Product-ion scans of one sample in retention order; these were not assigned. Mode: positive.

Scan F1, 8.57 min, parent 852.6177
669.614; 9.43 | 668.606; 51.37 | 667.604; 100.00 | 665.591; 8.00 | 569.314; 5.94 | 509.285; 5.16 | 184.052; 22.75 | 127.118; 5.73 | 99.084; 5.11 | 85.067; 10.24

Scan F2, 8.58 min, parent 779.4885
779.489; 100.00 | 777.471; 5.20 | 776.658; 6.76 | 451.274; 6.80 | 450.264; 20.29 | 449.261; 54.49 | 354.203; 7.20 | 353.201; 29.64 | 185.055; 7.78 | 184.052; 98.14

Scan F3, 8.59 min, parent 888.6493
888.650; 100.00 | 885.547; 8.23 | 702.606; 7.59 | 701.612; 11.98 | 511.393; 10.11 | 510.389; 26.22 | 483.362; 11.82 | 482.356; 26.90 | 184.052; 44.90 | 104.076; 55.32

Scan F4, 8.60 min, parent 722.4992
720.488; 27.71 | 719.487; 57.76 | 585.524; 9.35 | 539.494; 11.16 | 538.488; 36.60 | 537.484; 95.31 | 298.190; 13.98 | 185.056; 13.67 | 184.052; 100.00 | 85.067; 10.05

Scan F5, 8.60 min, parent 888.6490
888.652; 100.00 | 885.541; 9.42 | 870.634; 8.36 | 701.610; 9.08 | 520.505; 9.85 | 510.390; 29.96 | 482.355; 25.83 | 333.235; 8.63 | 184.052; 26.54 | 104.076; 47.53

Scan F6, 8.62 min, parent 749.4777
749.478; 100.00 | 746.607; 2.27 | 434.268; 4.64 | 433.266; 15.82 | 361.265; 4.99 | 340.187; 11.80 | 339.183; 39.94 | 321.305; 2.08 | 185.054; 2.74 | 184.052; 36.82

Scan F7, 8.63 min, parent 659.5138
536.494; 8.17 | 535.490; 38.75 | 534.486; 100.00 | 517.479; 34.55 | 516.476; 82.08 | 486.465; 7.39 | 350.296; 8.91 | 296.247; 19.45 | 263.241; 13.62 | 262.239; 75.54

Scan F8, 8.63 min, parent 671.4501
671.449; 100.00 | 612.433; 4.53 | 611.426; 13.73 | 546.522; 3.63 | 528.514; 4.24 | 415.203; 8.17 | 373.190; 2.91 | 356.184; 4.86 | 355.179; 16.97 | 262.238; 3.88

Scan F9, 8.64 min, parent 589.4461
587.549; 100.00 | 587.227; 27.20 | 333.198; 25.85 | 315.185; 97.56 | 297.171; 61.43 | 279.161; 28.03 | 231.121; 66.11 | 213.108; 61.47 | 197.076; 24.93 | 169.079; 32.08

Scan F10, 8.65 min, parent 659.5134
536.493; 7.76 | 535.490; 38.77 | 534.486; 100.00 | 517.479; 37.06 | 516.475; 88.82 | 498.465; 7.94 | 486.463; 7.70 | 296.246; 16.52 | 263.242; 14.33 | 262.238; 77.88

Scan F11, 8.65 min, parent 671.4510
671.451; 100.00 | 669.426; 9.76 | 611.426; 11.39 | 546.523; 10.26 | 528.512; 16.39 | 415.202; 14.86 | 369.193; 7.78 | 356.183; 8.70 | 355.177; 28.54 | 262.239; 12.56

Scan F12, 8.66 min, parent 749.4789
749.478; 73.93 | 747.606; 4.86 | 746.612; 6.09 | 434.268; 12.21 | 433.266; 21.90 | 361.265; 13.28 | 340.186; 8.53 | 339.182; 34.30 | 185.055; 9.77 | 184.052; 100.00

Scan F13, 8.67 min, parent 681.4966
681.497; 100.00 | 679.402; 7.81 | 575.486; 47.00 | 574.481; 88.23 | 557.473; 43.55 | 556.470; 87.40 | 353.199; 26.27 | 147.988; 24.61 | 137.033; 12.37 | 129.975; 21.03

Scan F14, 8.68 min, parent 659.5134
536.490; 7.20 | 535.489; 39.45 | 534.486; 100.00 | 517.478; 35.40 | 516.474; 87.89 | 498.463; 7.51 | 486.464; 9.39 | 296.246; 22.42 | 263.241; 17.59 | 262.238; 76.90

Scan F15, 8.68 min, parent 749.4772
749.478; 100.00 | 746.600; 2.90 | 461.221; 2.32 | 434.268; 6.50 | 433.267; 29.42 | 361.265; 7.37 | 340.187; 10.18 | 339.184; 38.89 | 185.057; 3.15 | 184.052; 48.95

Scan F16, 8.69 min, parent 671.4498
671.450; 100.00 | 612.433; 5.49 | 611.430; 14.88 | 546.522; 2.59 | 528.512; 4.34 | 415.204; 4.86 | 373.189; 4.18 | 369.197; 5.84 | 356.182; 3.03 | 355.180; 19.79

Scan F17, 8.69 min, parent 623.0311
623.032; 100.00 | 558.014; 21.61 | 541.005; 11.22 | 540.005; 77.75 | 477.986; 31.39 | 475.991; 16.36 | 455.983; 14.44 | 413.968; 11.52 | 393.963; 18.83 | 339.183; 10.43

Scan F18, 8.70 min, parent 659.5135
657.434; 27.49 | 535.490; 39.04 | 534.485; 100.00 | 517.478; 33.86 | 516.475; 87.70 | 498.464; 8.59 | 350.297; 8.78 | 296.246; 19.47 | 263.241; 17.15 | 262.238; 78.42

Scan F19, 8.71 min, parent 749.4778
749.477; 100.00 | 747.462; 10.37 | 746.602; 2.76 | 434.271; 7.14 | 433.266; 18.54 | 361.264; 8.11 | 340.186; 9.00 | 339.182; 43.31 | 185.054; 3.09 | 184.052; 53.61

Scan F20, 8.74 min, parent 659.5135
657.435; 31.20 | 536.494; 8.11 | 535.490; 37.92 | 534.486; 100.00 | 517.478; 32.18 | 516.475; 80.27 | 486.464; 7.37 | 296.246; 14.53 | 263.242; 13.00 | 262.239; 66.46

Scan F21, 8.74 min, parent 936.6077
936.607; 100.00 | 793.492; 0.80 | 767.473; 0.60 | 566.547; 1.11 | 473.300; 0.56

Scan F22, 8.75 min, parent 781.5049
781.505; 100.00 | 779.492; 16.56 | 452.277; 4.29 | 451.277; 14.42 | 450.266; 4.90 | 449.264; 6.69 | 354.201; 6.46 | 353.200; 28.27 | 184.052; 60.11 | 135.089; 5.02

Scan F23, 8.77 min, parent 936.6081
936.607; 100.00 | 934.602; 2.27 | 933.605; 2.37 | 880.581; 2.62 | 879.595; 3.13 | 874.637; 2.15 | 797.543; 1.69 | 567.544; 2.16 | 566.549; 3.99 | 473.290; 2.22

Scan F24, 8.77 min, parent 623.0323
623.031; 100.00 | 558.015; 24.91 | 541.007; 9.00 | 540.004; 80.37 | 477.986; 34.82 | 475.989; 21.08 | 455.985; 13.99 | 415.963; 9.18 | 413.970; 12.67 | 393.964; 17.49

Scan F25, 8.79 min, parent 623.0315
623.031; 100.00 | 558.014; 24.45 | 541.006; 9.79 | 540.003; 76.66 | 477.986; 30.89 | 475.991; 15.47 | 455.981; 10.51 | 413.970; 10.65 | 393.964; 13.47 | 331.942; 7.34

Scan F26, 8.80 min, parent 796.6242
796.626; 7.89 | 794.502; 7.57 | 793.496; 10.29 | 737.540; 2.34 | 529.305; 3.25 | 528.298; 12.51 | 527.295; 43.87 | 507.269; 4.65 | 185.056; 7.93 | 184.052; 100.00

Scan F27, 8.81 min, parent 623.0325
623.032; 100.00 | 558.015; 34.67 | 540.004; 95.47 | 477.985; 35.65 | 475.989; 21.17 | 455.982; 16.57 | 415.966; 13.63 | 413.967; 12.75 | 393.965; 19.86 | 331.942; 16.34

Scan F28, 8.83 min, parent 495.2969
495.296; 100.00 | 493.312; 5.26 | 313.256; 6.96 | 242.173; 10.58 | 237.090; 5.37 | 197.055; 8.88 | 184.867; 5.32 | 163.051; 6.00 | 139.048; 5.20 | 123.054; 5.37

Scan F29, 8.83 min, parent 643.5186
641.432; 25.17 | 640.515; 31.91 | 522.523; 24.43 | 519.495; 38.92 | 518.492; 90.09 | 502.493; 20.09 | 501.484; 39.40 | 500.479; 100.00 | 280.249; 27.22 | 262.238; 63.92

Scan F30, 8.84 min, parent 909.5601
909.560; 100.00 | 851.568; 1.10 | 747.516; 1.50 | 661.364; 0.68 | 660.368; 2.62 | 659.360; 6.84 | 654.319; 0.98 | 653.311; 2.84 | 132.075; 1.04 | 104.076; 1.61

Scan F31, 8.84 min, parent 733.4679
733.467; 100.00 | 674.449; 3.29 | 673.442; 3.56 | 449.263; 8.61 | 430.221; 2.76 | 429.220; 11.81 | 370.199; 6.09 | 369.196; 19.29 | 321.305; 7.91 | 184.052; 16.14

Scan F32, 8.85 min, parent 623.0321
623.032; 100.00 | 558.015; 24.93 | 541.004; 11.08 | 540.004; 82.61 | 477.985; 32.38 | 475.989; 19.76 | 455.982; 12.89 | 415.968; 12.13 | 413.971; 11.24 | 393.964; 14.33

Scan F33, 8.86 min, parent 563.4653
314.266; 25.51 | 313.263; 100.00 | 310.301; 22.69 | 307.213; 31.20 | 282.265; 27.42 | 233.171; 16.72 | 215.162; 32.06 | 149.108; 20.63 | 135.090; 18.66 | 133.074; 15.99

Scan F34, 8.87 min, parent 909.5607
909.560; 100.00 | 907.796; 1.82 | 851.558; 5.39 | 747.517; 2.21 | 660.365; 3.28 | 659.362; 7.43 | 653.319; 4.66 | 283.004; 2.21 | 132.076; 2.84 | 104.076; 6.00

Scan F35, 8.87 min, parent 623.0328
623.032; 100.00 | 558.016; 22.97 | 540.003; 79.40 | 477.986; 26.15 | 475.989; 16.54 | 455.982; 13.13 | 415.966; 8.92 | 413.968; 10.46 | 393.965; 14.45 | 351.952; 7.60

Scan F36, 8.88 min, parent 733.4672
733.468; 100.00 | 673.447; 5.68 | 549.487; 4.12 | 449.260; 6.58 | 429.216; 7.17 | 369.195; 20.37 | 361.261; 3.89 | 321.306; 15.44 | 285.192; 8.62 | 184.051; 27.08

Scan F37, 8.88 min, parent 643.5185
640.521; 6.64 | 520.501; 10.48 | 519.493; 36.72 | 518.490; 100.00 | 502.488; 11.18 | 501.482; 36.18 | 500.479; 95.26 | 280.250; 24.67 | 263.241; 15.73 | 262.238; 63.18

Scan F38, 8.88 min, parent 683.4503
683.447; 100.00 | 681.492; 12.11 | 575.487; 5.74 | 574.481; 14.20 | 557.472; 6.60 | 556.469; 16.53 | 429.219; 11.76 | 369.194; 15.65 | 354.206; 5.94 | 353.198; 13.22

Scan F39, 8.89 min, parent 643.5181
520.499; 8.68 | 519.494; 38.96 | 518.490; 99.17 | 502.488; 7.40 | 501.483; 40.43 | 500.480; 100.00 | 281.253; 6.24 | 280.250; 26.20 | 263.240; 12.41 | 262.239; 64.84

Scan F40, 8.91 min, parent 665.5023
665.499; 100.00 | 560.493; 7.40 | 559.487; 30.74 | 558.485; 80.62 | 541.478; 37.70 | 540.473; 85.25 | 539.526; 10.58 | 538.518; 27.66 | 147.989; 79.69 | 129.975; 12.16

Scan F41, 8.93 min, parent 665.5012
665.500; 100.00 | 559.488; 40.04 | 558.484; 99.46 | 542.480; 8.57 | 541.477; 45.87 | 540.473; 90.04 | 539.520; 10.58 | 538.519; 29.03 | 147.988; 93.16 | 129.975; 16.33

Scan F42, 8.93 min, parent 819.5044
819.505; 100.00 | 817.603; 22.19 | 816.607; 22.66 | 798.583; 9.23 | 761.473; 12.09 | 759.537; 8.30 | 687.485; 21.42 | 543.293; 7.74 | 517.269; 14.77 | 184.052; 80.37

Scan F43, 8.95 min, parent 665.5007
665.500; 100.00 | 560.494; 7.32 | 559.487; 37.18 | 558.484; 85.89 | 541.475; 36.45 | 540.473; 85.01 | 539.523; 9.59 | 538.518; 21.94 | 147.988; 87.45 | 129.975; 16.55

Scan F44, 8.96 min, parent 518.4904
518.489; 35.84 | 502.483; 9.91 | 501.481; 34.33 | 500.479; 100.00 | 334.304; 9.59 | 281.254; 10.85 | 280.251; 44.29 | 262.239; 17.87 | 256.246; 7.11 | 119.056; 9.05

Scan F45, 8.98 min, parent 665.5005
665.500; 100.00 | 560.489; 8.56 | 559.488; 32.23 | 558.485; 87.06 | 541.478; 34.18 | 540.473; 78.86 | 539.524; 7.34 | 538.518; 17.92 | 147.988; 82.62 | 129.975; 17.81

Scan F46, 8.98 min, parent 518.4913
518.489; 33.30 | 501.482; 44.31 | 500.480; 100.00 | 281.254; 8.03 | 280.251; 41.87 | 262.237; 18.54 | 133.075; 8.19 | 109.072; 8.48 | 91.021; 8.39 | 83.052; 6.98

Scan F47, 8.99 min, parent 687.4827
687.482; 100.00 | 685.446; 10.20 | 684.456; 7.87 | 625.447; 6.30 | 369.196; 3.46 | 354.207; 2.40 | 353.198; 2.78 | 184.054; 2.02 | 169.972; 9.95 | 151.961; 2.90

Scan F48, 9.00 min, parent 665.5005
665.500; 96.14 | 560.490; 7.94 | 559.488; 39.31 | 558.484; 100.00 | 541.476; 36.18 | 540.473; 94.58 | 539.520; 8.95 | 538.516; 23.86 | 147.988; 93.51 | 129.976; 18.92

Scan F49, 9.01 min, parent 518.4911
518.491; 41.55 | 501.483; 44.51 | 500.480; 100.00 | 281.253; 11.69 | 280.250; 41.38 | 262.236; 18.32 | 256.246; 8.53 | 245.211; 7.82 | 133.073; 6.99 | 119.058; 10.27

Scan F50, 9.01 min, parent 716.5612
696.544; 7.32 | 534.486; 16.11 | 517.479; 7.93 | 516.475; 22.19 | 280.250; 12.26 | 272.245; 7.26 | 263.241; 19.74 | 262.239; 100.00 | 250.238; 8.60 | 184.052; 85.40

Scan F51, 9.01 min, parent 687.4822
687.481; 100.00 | 685.528; 3.40 | 685.450; 12.46 | 684.456; 6.74 | 627.466; 3.45 | 625.440; 2.51 | 371.211; 2.43 | 369.194; 3.47 | 169.973; 14.28 | 151.963; 3.25

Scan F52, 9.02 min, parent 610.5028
610.504; 100.00 | 608.671; 10.13 | 296.181; 12.19 | 295.178; 58.15 | 279.180; 10.89 | 193.138; 16.46 | 165.140; 6.70 | 109.070; 11.19 | 95.054; 7.81 | 84.995; 14.93

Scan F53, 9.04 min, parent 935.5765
935.575; 100.00 | 787.407; 5.78 | 769.394; 2.60 | 737.543; 3.87 | 736.542; 11.26 | 687.497; 5.00 | 679.331; 3.75 | 665.503; 3.56 | 659.363; 4.84 | 540.473; 4.22

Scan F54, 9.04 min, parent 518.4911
518.489; 38.82 | 501.483; 41.48 | 500.481; 100.00 | 281.252; 12.24 | 280.250; 41.82 | 262.238; 38.18 | 97.069; 7.26 | 95.052; 8.86 | 93.037; 7.11 | 81.035; 8.33

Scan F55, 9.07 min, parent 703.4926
703.486; 38.77 | 701.477; 100.00 | 523.470; 6.58 | 449.260; 14.75 | 399.206; 5.33 | 397.197; 5.25 | 377.202; 5.17 | 313.261; 9.74 | 285.228; 18.47 | 184.053; 7.64

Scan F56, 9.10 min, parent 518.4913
518.486; 40.48 | 501.483; 39.04 | 500.479; 100.00 | 334.299; 16.98 | 281.256; 22.20 | 280.251; 47.49 | 262.239; 33.59 | 123.089; 8.20 | 119.055; 10.94 | 109.070; 9.22

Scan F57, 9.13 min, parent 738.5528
558.487; 49.15 | 540.478; 40.01 | 522.465; 33.57 | 394.324; 27.54 | 376.312; 39.09 | 280.250; 69.34 | 278.234; 25.10 | 261.225; 24.73 | 260.223; 100.00 | 243.195; 32.42

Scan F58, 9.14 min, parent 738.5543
558.487; 38.65 | 540.476; 34.50 | 522.464; 23.93 | 394.324; 19.69 | 376.313; 31.98 | 280.250; 61.33 | 278.234; 26.34 | 261.225; 21.79 | 260.222; 100.00 | 243.194; 30.79

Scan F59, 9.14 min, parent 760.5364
760.536; 100.00 | 758.581; 2.67 | 757.576; 2.19 | 599.482; 0.88 | 598.473; 1.80 | 507.158; 0.73 | 480.294; 0.67 | 349.186; 1.65 | 346.265; 1.66 | 184.052; 15.34

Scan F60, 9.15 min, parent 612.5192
612.518; 100.00 | 610.503; 27.32 | 355.179; 16.92 | 333.197; 6.84 | 297.194; 22.31 | 295.179; 12.59 | 239.219; 5.65 | 195.154; 6.73 | 193.138; 8.34 | 84.994; 14.94

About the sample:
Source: Sarcophyton glaucum
Acquired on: maXis
Sample: extract: dichloromethane-methanol (1:1); setting: marine, 5-30 m depth; material: soft coral, dried; method: C18 reverse phase, ESI positive, maXis
Title: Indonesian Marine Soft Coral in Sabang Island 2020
